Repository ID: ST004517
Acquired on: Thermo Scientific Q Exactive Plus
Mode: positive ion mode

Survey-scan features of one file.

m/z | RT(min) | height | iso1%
181.9881 | 18.09 | 1.8e6 | -
180.9896 | 18.09 | 1.6e6 | -
89.0082 | 18.09 | 1.5e6 | -
110.5202 | 18.09 | 1.2e6 | -
137.9873 | 18.09 | 1.2e6 | -
122.9637 | 18.09 | 1.1e6 | -
140.9615 | 18.09 | 1.0e6 | -
209.0128 | 18.09 | 1.0e6 | -
98.9611 | 18.09 | 9.8e5 | -
99.0103 | 18.09 | 9.5e5 | -
91.5044 | 18.09 | 8.6e5 | -
161.9951 | 18.09 | 7.9e5 | -
143.9588 | 18.09 | 7.6e5 | -
167.9862 | 18.09 | 7.5e5 | -
140.9955 | 18.09 | 7.1e5 | -
101.5086 | 18.09 | 6.1e5 | -
121.0230 | 18.09 | 5.9e5 | -
111.5188 | 18.09 | 5.6e5 | -
110.0156 | 18.09 | 5.5e5 | -
181.0142 | 18.09 | 5.3e5 | -
111.9842 | 18.09 | 5.0e5 | -
143.9807 | 18.09 | 5.0e5 | -
87.0040 | 18.09 | 4.8e5 | -
195.9932 | 18.09 | 4.8e5 | -
111.5217 | 18.10 | 2.1e6 | -
90.0083 | 18.10 | 1.3e6 | -
90.5257 | 18.10 | 9.8e5 | -
117.9593 | 18.10 | 9.2e5 | -
169.9772 | 18.10 | 8.1e5 | -
130.5215 | 18.10 | 7.4e5 | -
158.9859 | 18.10 | 7.1e5 | -
102.0337 | 18.10 | 6.7e5 | -
131.5333 | 18.10 | 6.7e5 | -
369.3511 | 18.10 | 4.9e5 | -
172.9561 | 18.12 | 3.4e6 | -
84.0808 | 18.12 | 2.6e6 | 9
223.9882 | 18.12 | 2.2e6 | -
99.0121 | 18.12 | 1.9e6 | -
152.9947 | 18.12 | 1.9e6 | -
110.5184 | 18.12 | 1.6e6 | -
174.9532 | 18.12 | 1.2e6 | -
153.9932 | 18.12 | 1.1e6 | -
130.5331 | 18.12 | 8.8e5 | -
213.9825 | 18.12 | 7.1e5 | -
155.9904 | 18.12 | 6.9e5 | -
318.8862 | 18.12 | 6.5e5 | -
109.5238 | 18.12 | 6.4e5 | -
119.0134 | 18.12 | 5.5e5 | -
92.0368 | 18.13 | 3.1e6 | 6
111.9681 | 18.13 | 2.5e6 | -
200.9953 | 18.13 | 1.7e6 | -
107.5171 | 18.13 | 1.6e6 | -
131.9740 | 18.13 | 1.5e6 | -
114.9639 | 18.13 | 9.1e5 | -
131.9295 | 18.13 | 6.9e5 | -
109.5152 | 18.14 | 7.9e5 | -
199.9749 | 18.15 | 5.5e5 | -
92.0367 | 18.18 | 2.2e6 | -
158.0027 | 18.24 | 4.5e5 | -
114.0911 | 18.28 | 3.2e6 | -
114.0911 | 18.34 | 3.5e6 | -
158.9611 | 18.38 | 1.7e6 | -
158.9611 | 18.67 | 2.3e6 | -
158.9611 | 18.81 | 2.4e6 | -
88.0756 | 18.81 | 1.1e6 | -
98.5120 | 18.84 | 4.1e6 | -
158.9612 | 18.86 | 2.3e6 | -
113.9635 | 18.92 | 2.1e6 | -
158.9611 | 18.99 | 2.4e6 | -
88.0756 | 19.00 | 1.2e6 | -
158.9611 | 19.05 | 2.4e6 | -
158.9611 | 19.13 | 2.4e6 | -
113.9635 | 19.13 | 1.8e6 | -
88.0756 | 19.13 | 1.2e6 | -
118.0860 | 19.18 | 2.6e6 | -
113.9635 | 19.20 | 1.7e6 | -
118.0860 | 19.23 | 2.8e6 | -
118.0860 | 19.27 | 2.8e6 | -
113.9635 | 19.28 | 1.6e6 | -
158.9612 | 19.30 | 2.3e6 | -
88.0756 | 19.33 | 1.2e6 | -
118.0860 | 19.38 | 3.0e6 | -
118.0860 | 19.60 | 2.7e6 | -
158.9612 | 19.63 | 2.1e6 | -
88.0757 | 19.63 | 1.1e6 | -
